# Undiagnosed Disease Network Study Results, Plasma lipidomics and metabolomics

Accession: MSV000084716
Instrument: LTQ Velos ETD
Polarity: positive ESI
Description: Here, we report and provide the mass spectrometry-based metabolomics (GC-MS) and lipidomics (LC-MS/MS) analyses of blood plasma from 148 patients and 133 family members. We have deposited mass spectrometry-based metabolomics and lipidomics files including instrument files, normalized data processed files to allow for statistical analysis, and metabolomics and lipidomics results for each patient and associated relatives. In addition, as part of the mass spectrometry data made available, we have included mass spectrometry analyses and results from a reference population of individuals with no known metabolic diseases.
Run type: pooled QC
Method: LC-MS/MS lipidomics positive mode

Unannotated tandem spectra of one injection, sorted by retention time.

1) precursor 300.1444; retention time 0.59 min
	[195.1008,10]
	[196.1602,9]
	[215.0799,13]
	[225.2067,17]
	[237.9665,34]
	[240.1176,32]
	[246.2773,12]
	[253.2972,14]
	[259.0307,42]
	[263.9642,9]
	[265.1724,10]
	[274.1561,12]
	[282.2796,100]
	[283.2253,93]

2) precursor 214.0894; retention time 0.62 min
	[67.0008,13]
	[114.1122,29]
	[121.1471,38]
	[155.1712,10]
	[156.1884,21]
	[157.1309,19]
	[157.9237,27]
	[196.1953,100]

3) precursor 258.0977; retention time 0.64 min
	[149.1961,15]
	[171.1767,13]
	[173.1722,16]
	[186.1663,24]
	[197.9252,20]
	[212.1121,24]
	[213.8920,15]
	[215.1095,28]
	[217.0987,49]
	[222.9304,18]
	[225.2033,13]
	[229.0725,15]
	[240.2723,60]
	[241.2978,100]

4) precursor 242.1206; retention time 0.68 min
	[109.0350,15]
	[121.1059,12]
	[127.1427,4]
	[150.1700,5]
	[160.1531,4]
	[182.0847,100]
	[183.1656,11]
	[195.1702,17]
	[196.1266,25]
	[200.1389,60]
	[201.0290,15]
	[215.0899,4]
	[223.1730,31]
	[224.1373,70]

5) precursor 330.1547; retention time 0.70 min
	[145.1686,5]
	[186.1336,17]
	[187.0880,5]
	[247.9030,11]
	[251.9755,5]
	[258.1535,7]
	[259.0926,5]
	[270.0873,15]
	[272.1835,9]
	[286.0704,5]
	[311.2509,6]
	[312.2245,17]
	[313.2631,13]
	[330.1511,100]

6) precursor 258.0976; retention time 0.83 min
	[95.1121,11]
	[110.9582,7]
	[112.1154,12]
	[179.1403,15]
	[186.1387,19]
	[190.0663,7]
	[198.1097,12]
	[213.2592,7]
	[215.9767,7]
	[217.1079,29]
	[220.1044,23]
	[230.0719,5]
	[240.2775,100]
	[241.1610,88]

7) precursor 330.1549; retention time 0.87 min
	[145.1513,20]
	[186.0443,100]
	[211.1115,20]
	[245.1548,16]
	[248.0759,22]
	[256.2088,15]
	[258.0791,36]
	[268.8044,25]
	[270.0867,34]
	[271.1597,18]
	[272.2671,18]
	[287.9807,16]
	[312.1294,53]
	[313.2570,31]

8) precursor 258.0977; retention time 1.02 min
	[121.1317,27]
	[141.1808,30]
	[157.2029,25]
	[172.1348,19]
	[186.0649,35]
	[213.0435,39]
	[215.1612,41]
	[216.9992,72]
	[219.9876,18]
	[223.2675,20]
	[229.1219,22]
	[239.2185,24]
	[240.0613,100]
	[241.2079,81]

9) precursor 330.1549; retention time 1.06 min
	[97.1069,13]
	[137.1827,14]
	[186.1041,100]
	[187.0692,12]
	[245.0115,10]
	[248.0925,29]
	[252.2390,10]
	[254.0844,11]
	[258.2301,17]
	[267.1488,18]
	[270.1017,29]
	[311.1087,17]
	[312.3124,41]
	[313.2001,22]

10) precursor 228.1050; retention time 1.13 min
	[87.9566,8]
	[99.0974,13]
	[113.0501,12]
	[146.9435,25]
	[150.1885,16]
	[167.0961,8]
	[170.1420,23]
	[182.1873,23]
	[186.1176,27]
	[187.0784,15]
	[192.0505,7]
	[193.1796,25]
	[210.0742,100]
	[211.0921,29]

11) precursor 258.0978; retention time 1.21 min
	[104.1128,6]
	[168.1693,14]
	[186.1586,11]
	[195.0822,10]
	[197.8538,6]
	[205.1413,16]
	[212.0292,9]
	[214.0101,8]
	[216.0751,9]
	[217.1712,11]
	[225.1555,8]
	[226.1517,10]
	[240.0902,62]
	[241.0954,100]

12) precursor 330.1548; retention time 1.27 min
	[73.1041,12]
	[186.1581,100]
	[248.1970,47]
	[256.1808,12]
	[270.0856,34]
	[271.0262,18]
	[272.1021,30]
	[273.1401,13]
	[284.7158,14]
	[288.9406,15]
	[300.1620,12]
	[311.3089,35]
	[312.3185,37]
	[313.1020,36]

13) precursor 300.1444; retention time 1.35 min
	[124.0229,7]
	[166.9568,6]
	[168.1190,17]
	[175.1672,8]
	[207.1314,7]
	[225.9372,7]
	[227.8973,7]
	[229.2491,10]
	[238.0316,11]
	[239.9405,17]
	[253.2771,9]
	[257.8514,18]
	[271.0344,7]
	[283.2880,100]

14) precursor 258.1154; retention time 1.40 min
	[111.0991,9]
	[140.9483,10]
	[148.0497,12]
	[171.1699,19]
	[172.9695,9]
	[186.2178,43]
	[198.0978,14]
	[200.0670,14]
	[212.1203,9]
	[216.0302,21]
	[216.9590,30]
	[229.1167,8]
	[230.1068,13]
	[241.1710,100]

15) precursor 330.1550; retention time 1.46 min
	[185.1149,12]
	[186.1398,100]
	[211.1431,29]
	[245.0217,12]
	[247.9731,24]
	[258.1971,23]
	[269.2924,14]
	[270.1029,24]
	[272.1795,48]
	[289.1215,13]
	[295.3082,12]
	[311.2830,45]
	[312.1729,41]
	[313.2050,36]

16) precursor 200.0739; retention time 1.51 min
	[140.0528,89]
	[158.0219,39]
	[159.0824,100]
	[165.0993,6]
	[171.9331,8]
	[176.0511,5]
	[182.0794,69]
	[182.8297,3]

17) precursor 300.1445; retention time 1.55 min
	[168.0332,10]
	[185.8099,7]
	[209.1019,12]
	[212.2662,19]
	[214.2318,7]
	[237.8226,24]
	[240.0662,13]
	[253.9380,11]
	[255.9952,7]
	[259.1808,39]
	[261.8469,7]
	[268.2752,7]
	[282.2511,43]
	[283.1825,100]

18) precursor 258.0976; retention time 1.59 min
	[106.0612,13]
	[155.0093,29]
	[171.0158,12]
	[188.9413,23]
	[198.0324,13]
	[199.9521,11]
	[215.0874,11]
	[216.0801,66]
	[216.9806,99]
	[222.2747,17]
	[226.2098,26]
	[239.2169,23]
	[240.2106,39]
	[241.2133,100]

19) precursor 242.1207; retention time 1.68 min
	[70.9571,10]
	[136.0406,11]
	[166.1564,12]
	[169.0820,8]
	[182.1336,100]
	[183.1349,17]
	[189.1168,8]
	[196.1922,11]
	[200.1934,13]
	[200.9491,23]
	[205.1864,18]
	[206.1233,24]
	[224.2120,94]
	[225.1975,29]

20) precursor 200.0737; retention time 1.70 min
	[100.1263,4]
	[140.0102,100]
	[155.1997,9]
	[158.0751,21]
	[159.0099,98]
	[175.8656,3]
	[177.1604,4]
	[182.1776,77]
	[183.1418,10]

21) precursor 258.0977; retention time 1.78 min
	[71.0553,6]
	[133.9316,6]
	[145.1832,6]
	[151.1573,6]
	[162.0092,10]
	[198.1199,9]
	[214.0017,6]
	[216.0272,6]
	[217.0363,47]
	[222.1856,15]
	[223.1248,8]
	[239.0955,6]
	[240.1776,49]
	[241.2142,100]

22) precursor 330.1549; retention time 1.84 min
	[145.1261,38]
	[186.1312,100]
	[240.1611,15]
	[242.9786,13]
	[245.0544,24]
	[253.0139,15]
	[255.1738,31]
	[258.1395,66]
	[270.2048,30]
	[272.2332,23]
	[284.3553,18]
	[311.3604,41]
	[312.2565,94]
	[313.1610,40]

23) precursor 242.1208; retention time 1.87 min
	[80.9212,15]
	[123.0453,6]
	[126.1672,22]
	[168.1051,4]
	[182.0989,100]
	[183.1090,6]
	[195.2191,6]
	[196.1982,4]
	[201.0371,25]
	[206.2285,18]
	[214.0322,8]
	[224.2788,29]
	[225.2607,7]

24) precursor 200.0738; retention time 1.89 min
	[127.1123,6]
	[140.0410,94]
	[153.1315,8]
	[158.0423,17]
	[158.9595,100]
	[166.1455,3]
	[167.1920,4]
	[170.1886,5]
	[177.0141,8]
	[182.1556,99]

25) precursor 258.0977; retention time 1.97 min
	[83.0042,11]
	[107.0910,9]
	[117.1465,11]
	[173.1846,11]
	[185.9062,16]
	[198.0921,9]
	[199.7739,7]
	[210.7698,11]
	[215.0092,14]
	[216.0732,17]
	[216.8668,42]
	[229.7552,7]
	[240.2103,100]
	[241.2614,42]

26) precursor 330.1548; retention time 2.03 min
	[104.9180,13]
	[186.0350,75]
	[207.0397,16]
	[211.0428,18]
	[244.9717,28]
	[247.9557,37]
	[258.1016,33]
	[271.0781,20]
	[272.1391,31]
	[273.1126,15]
	[288.7269,36]
	[292.9573,16]
	[312.1485,67]
	[313.1315,100]

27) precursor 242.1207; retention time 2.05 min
	[157.0963,12]
	[160.0197,19]
	[182.1674,90]
	[196.1093,22]
	[197.1375,28]
	[198.1002,15]
	[199.1737,19]
	[200.8980,77]
	[206.1893,20]
	[212.0681,16]
	[219.1913,20]
	[223.1714,16]
	[224.1473,100]
	[225.2461,56]

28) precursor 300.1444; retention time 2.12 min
	[199.0765,3]
	[214.9259,3]
	[240.0088,7]
	[241.2246,4]
	[242.1661,4]
	[244.0223,2]
	[247.2094,2]
	[254.1841,3]
	[256.2310,2]
	[258.9981,3]
	[272.0991,3]
	[282.1246,17]
	[283.1031,21]
	[300.1442,100]

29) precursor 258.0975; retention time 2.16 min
	[101.0567,11]
	[150.1315,11]
	[157.9403,8]
	[160.0651,8]
	[186.1526,15]
	[198.0046,48]
	[198.8268,12]
	[212.1746,10]
	[214.0626,9]
	[215.0152,28]
	[216.8495,73]
	[230.2136,18]
	[240.1779,38]
	[241.1589,100]

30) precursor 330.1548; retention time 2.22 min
	[185.9643,35]
	[253.1808,17]
	[268.9579,11]
	[272.2748,17]
	[281.0371,16]
	[285.2724,22]
	[289.0239,16]
	[294.0375,20]
	[295.2289,24]
	[298.2203,56]
	[311.3434,28]
	[312.2523,44]
	[313.2217,100]
	[320.7159,11]
